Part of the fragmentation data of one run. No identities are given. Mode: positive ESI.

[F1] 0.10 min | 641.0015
602.0203 (100)

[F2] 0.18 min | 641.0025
602.0184 (100)
603.0203 (42)

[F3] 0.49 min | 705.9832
602.0251 (20)
622.0364 (6)
644.0095 (100)
645.0178 (8)
685.9724 (5)
705.9827 (29)

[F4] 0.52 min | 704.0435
602.0309 (21)
644.0090 (100)
645.0094 (20)
685.9766 (7)

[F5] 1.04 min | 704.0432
602.0168 (18)
644.0110 (100)
645.0098 (10)
646.0063 (4)

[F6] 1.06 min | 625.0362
477.9903 (5)
540.0062 (11)
622.0284 (100)
623.0314 (18)

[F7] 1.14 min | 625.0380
477.9893 (5)
540.0058 (12)
622.0290 (100)
623.0320 (18)

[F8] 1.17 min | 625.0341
477.9888 (4)
540.0054 (11)
622.0286 (100)
623.0314 (17)

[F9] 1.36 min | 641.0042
602.0223 (100)

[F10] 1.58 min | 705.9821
582.0186 (6)
602.0230 (16)
622.0331 (5)
644.0096 (100)
645.0096 (14)
705.9925 (18)

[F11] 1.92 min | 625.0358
477.9906 (4)
540.0063 (11)
622.0287 (100)
623.0315 (17)

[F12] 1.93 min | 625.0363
477.9898 (4)
540.0067 (11)
622.0289 (100)
623.0315 (18)

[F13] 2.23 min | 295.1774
151.0390 (100)
152.0422 (10)
221.1291 (9)
222.1126 (21)
295.1767 (5)

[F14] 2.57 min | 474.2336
114.0931 (14)
147.0429 (21)
151.0396 (36)
159.0254 (16)
159.0639 (16)
181.0490 (13)
203.0550 (48)
216.1234 (38)
260.1125 (100)
261.1174 (29)
395.1962 (14)
471.2236 (26)
472.2306 (26)
474.2401 (14)

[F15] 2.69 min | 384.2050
84.9609 (10)
140.0679 (12)
145.0488 (9)
147.0466 (19)
151.0371 (9)
204.1046 (12)
384.2035 (100)

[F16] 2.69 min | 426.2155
105.0697 (6)
115.0387 (8)
123.1162 (7)
147.0439 (24)
159.0634 (17)
205.0237 (7)
216.1260 (23)
426.2166 (100)

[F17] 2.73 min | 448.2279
87.0454 (24)
147.0389 (27)
151.0373 (26)
177.0904 (17)
177.1072 (20)
192.0992 (25)
218.0941 (19)
274.1283 (17)
288.1273 (19)
317.1608 (17)
342.2181 (17)
445.2120 (27)
446.1975 (18)
448.2268 (100)

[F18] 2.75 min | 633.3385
86.0974 (2)
89.0598 (3)
111.0455 (2)
133.0851 (7)
151.1003 (2)
155.0718 (2)
204.1026 (2)
261.1317 (2)
343.1606 (4)
630.3282 (13)
630.8289 (7)
631.1791 (2)
631.3228 (3)
633.3384 (100)

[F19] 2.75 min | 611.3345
89.0608 (6)
113.0629 (7)
133.0864 (11)
177.1133 (6)
344.1779 (4)
345.1805 (13)
346.1870 (4)
470.2636 (33)
471.2733 (12)
486.2584 (24)
487.2740 (6)
608.3165 (6)
609.3104 (10)
611.3288 (100)

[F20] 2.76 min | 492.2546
89.0605 (9)
123.1157 (8)
147.0437 (15)
151.0380 (12)
204.1007 (9)
397.1780 (27)
489.2451 (13)
492.2546 (100)

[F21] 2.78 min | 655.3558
89.0600 (16)
133.0842 (7)
153.0527 (7)
343.1675 (7)
437.2440 (8)
457.1792 (8)
652.3428 (16)
653.3362 (6)
655.3511 (100)

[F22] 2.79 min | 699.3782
89.0605 (8)
133.0864 (12)
134.0862 (2)
137.0585 (2)
177.1105 (4)
199.1022 (1)
343.1544 (4)
375.2035 (2)
457.1828 (2)
644.0124 (2)
696.3710 (10)
696.8762 (9)
697.3827 (4)
699.3769 (100)

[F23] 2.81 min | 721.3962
89.0626 (10)
133.0853 (13)
151.0391 (8)
211.1451 (3)
344.1623 (3)
622.0275 (4)
629.2878 (4)
718.3706 (5)
718.8824 (9)
719.3796 (5)
721.3917 (100)

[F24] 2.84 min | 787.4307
87.0445 (4)
89.0596 (9)
133.0854 (12)
177.1090 (6)
343.1473 (6)
784.3598 (8)
784.4123 (7)
784.9201 (6)
787.4293 (100)

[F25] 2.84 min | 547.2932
133.0883 (17)
134.0957 (10)
147.0444 (10)
151.0354 (11)
188.0978 (11)
204.0976 (10)
305.1578 (10)
343.1508 (16)
393.2077 (13)
437.2400 (18)
481.2683 (19)
525.2878 (13)
545.2930 (20)
547.2896 (100)

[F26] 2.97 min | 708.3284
147.0450 (9)
151.0385 (21)
368.1487 (7)
396.1814 (86)
397.1836 (13)
467.2543 (30)
468.2615 (15)
611.2756 (13)
612.2829 (9)
613.2932 (73)
614.2923 (35)
615.3021 (8)
706.3122 (7)
708.3284 (100)

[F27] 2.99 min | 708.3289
147.0447 (8)
151.0388 (87)
152.0422 (12)
379.1085 (9)
396.1816 (22)
397.1795 (9)
410.1980 (30)
411.1973 (8)
611.2811 (12)
613.2953 (100)
614.2977 (53)
615.2823 (10)
706.3820 (7)
708.3248 (30)

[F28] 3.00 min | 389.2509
131.0490 (10)
133.0649 (12)
135.0444 (16)
150.0669 (45)
151.0395 (88)
151.0735 (10)
161.0603 (17)
163.0759 (14)
178.0631 (42)
181.0868 (24)
284.1050 (11)
312.0980 (9)
313.1068 (10)
389.2509 (100)

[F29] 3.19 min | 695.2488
137.0597 (21)
151.0396 (100)
152.0429 (10)
163.0372 (4)
193.0506 (6)
259.0970 (12)
277.0865 (4)
309.1143 (8)
471.1434 (9)
481.1613 (5)
483.1793 (4)
499.1770 (5)

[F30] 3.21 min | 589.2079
137.0597 (45)
151.0388 (100)
152.0420 (9)
175.0387 (13)
189.0551 (9)
199.0389 (15)
231.0651 (35)
257.0802 (15)
265.0883 (8)
297.1113 (32)
321.1109 (21)
417.1333 (9)
429.1337 (12)
553.1843 (10)

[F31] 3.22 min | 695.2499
137.0601 (16)
151.0391 (100)
152.0409 (9)
259.0950 (12)
277.0865 (4)
321.1127 (4)

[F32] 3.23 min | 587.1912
137.0598 (32)
151.0391 (100)
152.0433 (12)
175.0396 (11)
199.0408 (9)
231.0654 (24)
257.0813 (8)
259.0971 (10)
297.1120 (18)
321.1115 (13)
339.0885 (8)
401.1395 (9)
429.1300 (11)
553.1822 (8)

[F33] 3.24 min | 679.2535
137.0586 (22)
151.0391 (100)
152.0434 (10)
205.0871 (25)
233.0795 (9)
283.0970 (12)
307.0992 (14)
308.1039 (22)
309.1138 (12)
321.1139 (10)
326.1149 (11)
337.1101 (9)
339.1234 (17)
341.1350 (9)

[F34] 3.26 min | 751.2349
151.0400 (10)
227.0691 (13)
379.1153 (52)
380.1181 (11)
395.1096 (100)
396.1132 (25)
397.1135 (7)
604.3058 (5)
749.2233 (6)
751.2394 (13)

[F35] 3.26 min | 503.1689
147.0431 (7)
151.0394 (18)
163.0381 (5)
321.1149 (8)
379.1180 (5)
501.1067 (6)
503.1679 (100)

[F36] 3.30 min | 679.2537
137.0203 (6)
137.0602 (25)
151.0385 (100)
203.1071 (6)
259.0938 (9)
293.0803 (6)
297.1121 (11)
307.0965 (7)
309.1112 (10)
321.1118 (7)
323.1309 (10)
326.1110 (12)
339.1221 (22)
498.1530 (5)

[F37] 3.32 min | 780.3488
147.0461 (13)
151.0370 (9)
208.0976 (26)
396.1786 (5)
410.1922 (5)
484.2801 (4)
616.3016 (14)
617.3053 (5)
634.3135 (100)
635.3173 (42)
636.3219 (11)
780.3552 (9)

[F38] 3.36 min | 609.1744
147.0444 (5)
151.0385 (34)
151.0774 (4)
153.0484 (7)
343.1608 (5)
361.1712 (9)
383.1176 (4)
429.1264 (4)
443.1226 (4)
468.2542 (14)
484.2451 (5)
486.2608 (7)
565.1850 (11)
609.1738 (100)

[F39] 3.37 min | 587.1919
151.0390 (100)
152.0421 (9)
195.0794 (6)
255.1022 (22)
256.1051 (5)
283.0965 (26)
284.1011 (4)
407.1489 (7)
558.0193 (4)

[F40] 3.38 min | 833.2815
151.0387 (100)
152.0426 (12)
153.0564 (15)
259.0969 (8)
299.0891 (6)
325.1080 (8)
663.2175 (4)
681.2354 (19)
682.2405 (8)

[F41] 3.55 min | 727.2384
137.0591 (9)
147.0462 (5)
151.0401 (100)
152.0423 (11)
428.1239 (5)
498.1687 (4)

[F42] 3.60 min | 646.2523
137.0598 (19)
175.0753 (7)
187.0757 (17)
201.0910 (17)
265.0866 (6)
297.1129 (100)
298.1160 (19)
299.1251 (8)
307.0967 (5)
321.1124 (15)
333.1125 (12)
335.1281 (19)
347.1279 (8)
521.1965 (7)

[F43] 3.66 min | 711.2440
137.0597 (8)
151.0391 (94)
152.0424 (10)
367.1516 (100)
368.1544 (25)
385.1074 (7)
385.1626 (5)
481.1651 (6)

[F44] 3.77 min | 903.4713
147.0651 (2)
151.0399 (3)
363.1202 (1)
463.1428 (1)
703.2503 (1)
900.9616 (1)
903.4715 (100)

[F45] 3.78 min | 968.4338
147.0437 (5)
396.1800 (20)
397.1871 (4)
465.2368 (6)
670.3502 (5)
816.3855 (5)
820.3812 (8)
822.3963 (100)
823.4001 (56)
824.4033 (16)
968.4331 (17)

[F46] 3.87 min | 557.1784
89.0630 (3)
137.0608 (4)
151.0380 (13)
171.1387 (34)
172.1426 (3)
175.0396 (3)
297.0940 (3)
313.1058 (4)
323.1255 (3)
391.1176 (5)
431.1553 (3)
542.1629 (3)
557.1776 (100)

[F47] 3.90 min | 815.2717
151.0393 (100)
152.0415 (11)
153.0547 (46)
301.1093 (11)
311.0913 (14)
325.1112 (9)
327.0883 (28)
351.1239 (14)
497.1611 (24)
498.1647 (14)
539.1743 (10)
595.3488 (9)
662.2155 (20)
663.2197 (22)

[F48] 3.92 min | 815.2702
151.0392 (100)
152.0434 (10)
153.0544 (58)
311.0923 (27)
327.0857 (47)
328.0918 (11)
351.1225 (8)
497.1585 (13)
499.1771 (13)
539.1652 (9)
660.2003 (8)
662.2184 (8)
663.2243 (10)
665.2390 (10)

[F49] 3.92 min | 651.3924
137.0587 (34)
151.0757 (30)
191.1072 (17)
203.1076 (12)
205.1226 (24)
217.1231 (13)
308.1055 (13)
309.1128 (33)
321.1115 (17)
323.1267 (14)
445.1656 (12)
457.1631 (33)
649.2739 (22)
651.3920 (100)

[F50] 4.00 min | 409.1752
96.9211 (6)
151.0372 (11)
360.1119 (5)
409.1766 (100)

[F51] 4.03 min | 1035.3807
137.0600 (15)
138.0562 (14)
151.0395 (100)
152.0424 (16)
259.0965 (16)
297.1119 (15)
309.1136 (19)
325.1084 (19)
339.1224 (24)
355.1167 (15)
364.1264 (12)
366.1349 (12)
499.1727 (16)
1035.3853 (12)

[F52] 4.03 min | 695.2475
137.0600 (16)
151.0390 (100)
151.0736 (18)
189.0894 (8)
233.0809 (10)
313.1045 (8)
326.1173 (33)
327.1190 (11)
339.1194 (13)
341.1371 (10)
500.1871 (9)
501.1846 (11)
693.2412 (8)
695.2440 (15)

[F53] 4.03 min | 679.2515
137.0592 (53)
151.0389 (100)
153.0537 (24)
191.0704 (17)
259.0969 (31)
293.0788 (13)
297.1131 (18)
307.1013 (16)
325.1068 (14)
339.1244 (27)
363.1215 (12)
364.1277 (14)
527.2065 (27)
679.2510 (29)

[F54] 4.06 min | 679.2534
137.0593 (33)
151.0388 (100)
152.0439 (12)
259.0957 (24)
293.0815 (14)
319.0948 (13)
325.1061 (18)
339.1217 (21)
351.1217 (15)
437.1936 (29)
526.1984 (14)
527.2068 (15)
676.2315 (15)
677.2384 (20)

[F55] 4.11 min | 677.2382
137.0604 (34)
151.0394 (100)
152.0426 (9)
293.0808 (45)
294.0849 (11)
319.0962 (30)
323.1279 (16)
325.1077 (52)
326.1120 (20)
351.1227 (20)
437.1912 (10)
526.2003 (30)
527.1978 (17)
677.2361 (37)

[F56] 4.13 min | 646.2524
137.0605 (35)
175.0762 (21)
187.0747 (61)
201.0912 (49)
297.1119 (100)
298.1179 (25)
299.1269 (20)
309.1134 (14)
321.1127 (19)
333.1120 (33)
335.1278 (44)
336.1316 (12)
347.1274 (18)
521.1938 (16)

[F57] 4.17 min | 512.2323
137.0598 (100)
205.1225 (94)
206.1255 (19)
252.0928 (15)
261.0959 (19)
286.1234 (12)
295.1263 (20)
352.0972 (28)
355.0921 (9)
367.1218 (49)
370.1079 (29)
385.1329 (54)
388.1224 (10)
403.1415 (25)

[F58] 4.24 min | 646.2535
137.0596 (27)
175.0763 (13)
187.0751 (45)
201.0916 (49)
265.0869 (8)
297.1123 (100)
298.1166 (19)
299.1258 (12)
309.1106 (8)
321.1107 (26)
333.1134 (27)
335.1296 (20)
347.1288 (16)
521.1938 (9)

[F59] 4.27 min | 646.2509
137.0597 (37)
175.0752 (25)
187.0758 (55)
201.0917 (48)
297.1120 (100)
298.1167 (26)
299.1262 (18)
321.1119 (18)
323.1253 (17)
333.1137 (39)
334.1164 (14)
335.1280 (36)
347.1291 (24)
521.1962 (20)

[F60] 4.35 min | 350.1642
133.0653 (33)
137.0602 (100)
138.0641 (8)
147.1175 (10)
147.9835 (9)
160.9912 (45)
175.1113 (47)
179.0013 (20)
194.0780 (10)
197.0124 (11)
203.0828 (12)
266.0832 (10)
298.0523 (22)
316.0630 (19)

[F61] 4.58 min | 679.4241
137.0607 (4)
151.0389 (9)
153.0526 (2)
177.0909 (2)
205.1202 (2)
221.1157 (2)
311.1264 (2)
321.0754 (6)
325.1053 (2)
339.1261 (2)
353.1044 (5)
364.1263 (3)
526.2006 (2)
679.4243 (100)

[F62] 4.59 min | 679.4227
137.0587 (9)
151.0400 (28)
151.0726 (4)
203.1095 (9)
205.1229 (6)
233.0813 (5)
293.0778 (5)
321.0750 (8)
326.1122 (8)
329.1387 (5)
339.1240 (5)
353.1027 (13)
354.1054 (5)
679.4256 (100)

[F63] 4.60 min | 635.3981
125.0961 (6)
137.0569 (5)
151.0400 (6)
635.3972 (100)

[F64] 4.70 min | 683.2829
137.0585 (7)
151.0398 (35)
151.0758 (7)
175.1111 (12)
203.1059 (7)
205.1205 (15)
259.0952 (9)
265.0933 (7)
293.0866 (9)
321.0759 (100)
322.0844 (17)
341.0964 (7)
353.1016 (69)
354.1034 (11)

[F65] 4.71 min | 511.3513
137.0609 (5)
168.1036 (13)
219.1736 (12)
384.2544 (100)
385.2566 (25)
386.2528 (5)
509.3375 (10)

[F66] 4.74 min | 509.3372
137.0586 (20)
151.0407 (6)
151.0778 (5)
163.0752 (8)
171.0803 (4)
203.1091 (15)
204.1118 (5)
221.1160 (7)
328.1921 (11)
383.2478 (18)
384.2531 (100)
385.2551 (20)
386.2677 (6)
509.3390 (12)

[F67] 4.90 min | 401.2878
115.9626 (17)
116.9714 (4)
117.9587 (6)
126.9678 (3)
159.9721 (2)
186.9645 (2)
247.9301 (3)
289.9510 (2)
309.9543 (2)
316.9441 (3)
331.9538 (2)
375.9646 (3)
393.9707 (3)
401.2879 (100)

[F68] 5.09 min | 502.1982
137.0615 (8)
151.0403 (20)
151.0742 (4)
217.0845 (5)
321.1123 (4)
322.1205 (4)
338.1107 (4)
340.1299 (10)
352.1347 (5)
364.1344 (7)
378.1447 (6)
379.1566 (5)
487.1776 (4)
502.1986 (100)

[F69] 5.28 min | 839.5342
227.2013 (2)
228.2031 (1)
421.2703 (1)
839.5353 (100)

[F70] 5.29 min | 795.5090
397.2448 (1)
415.2129 (1)
415.2554 (2)
416.2562 (1)
417.2548 (1)
421.2732 (1)
433.2619 (3)
434.2667 (1)
451.2752 (4)
452.2834 (1)
791.5403 (1)
792.5556 (2)
793.5601 (1)
795.5081 (100)

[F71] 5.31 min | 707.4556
707.4555 (100)

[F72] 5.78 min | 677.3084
159.0423 (43)
160.0463 (6)
203.1067 (5)
213.0887 (16)
349.1415 (54)
350.1459 (16)
351.1566 (100)
352.1606 (21)
353.1651 (5)
677.3087 (75)

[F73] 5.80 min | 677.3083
159.0417 (36)
213.0881 (16)
349.1420 (57)
350.1458 (18)
351.1573 (100)
352.1597 (23)
675.3008 (5)
677.3085 (72)

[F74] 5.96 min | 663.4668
622.0291 (14)
663.4639 (100)

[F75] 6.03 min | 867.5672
533.2534 (16)
534.2582 (11)
592.2790 (15)
593.2781 (43)
594.2714 (10)
867.5688 (100)

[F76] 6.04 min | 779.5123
464.2823 (2)
779.5145 (100)

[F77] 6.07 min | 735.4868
735.4853 (100)

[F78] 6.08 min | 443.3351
184.8870 (6)
227.0118 (5)
342.1121 (21)
343.1180 (6)
344.1255 (27)
346.1278 (6)
357.1433 (6)
359.1598 (7)
360.1529 (5)
361.1397 (5)
373.1378 (6)
374.0946 (12)
376.1179 (11)
443.3346 (100)

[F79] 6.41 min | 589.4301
310.3172 (3)
558.0137 (11)
587.5463 (3)
589.4302 (100)

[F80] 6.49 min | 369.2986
368.4205 (13)
369.2980 (100)

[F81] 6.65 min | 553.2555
142.9393 (3)
283.2618 (1)
298.3425 (2)
357.1416 (1)
419.1793 (6)
420.1829 (1)
550.6299 (15)
551.6254 (8)
553.2556 (100)

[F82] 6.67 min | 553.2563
142.9374 (4)
298.3494 (2)
419.1827 (4)
420.1883 (3)
550.6283 (15)
551.6301 (7)
553.2552 (100)

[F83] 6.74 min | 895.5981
539.2429 (4)
893.5400 (2)
895.5977 (100)

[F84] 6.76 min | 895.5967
539.2366 (4)
895.5957 (100)

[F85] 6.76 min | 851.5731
283.2646 (2)
284.2667 (1)
851.5711 (100)

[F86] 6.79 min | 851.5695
217.1065 (11)
581.2441 (4)
637.3195 (6)
659.2876 (28)
660.2873 (5)
717.2508 (5)
851.5690 (100)

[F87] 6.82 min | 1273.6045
581.2438 (46)
582.2465 (11)
637.3054 (100)
638.3088 (33)
639.3081 (7)
659.2892 (5)

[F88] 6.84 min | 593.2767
310.3125 (5)
334.2369 (5)
357.1469 (6)
533.2601 (19)
534.2591 (25)
590.4286 (7)
593.2758 (100)

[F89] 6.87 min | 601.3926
111.1149 (3)
215.1254 (3)
341.3041 (10)
342.3099 (6)
363.1642 (6)
543.3930 (4)
601.3928 (100)

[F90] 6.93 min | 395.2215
116.9731 (48)
158.9946 (76)
167.0347 (31)
170.9951 (86)
173.0116 (71)
174.9901 (100)
184.9851 (69)
185.0106 (46)
189.0063 (57)
191.0010 (31)
199.0002 (45)
199.0259 (36)
313.1683 (81)
331.1775 (36)

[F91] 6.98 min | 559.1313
184.8908 (3)
223.0690 (4)
225.0623 (3)
301.2148 (4)
303.0546 (3)
355.0705 (3)
357.0707 (8)
358.0670 (3)
559.1309 (100)
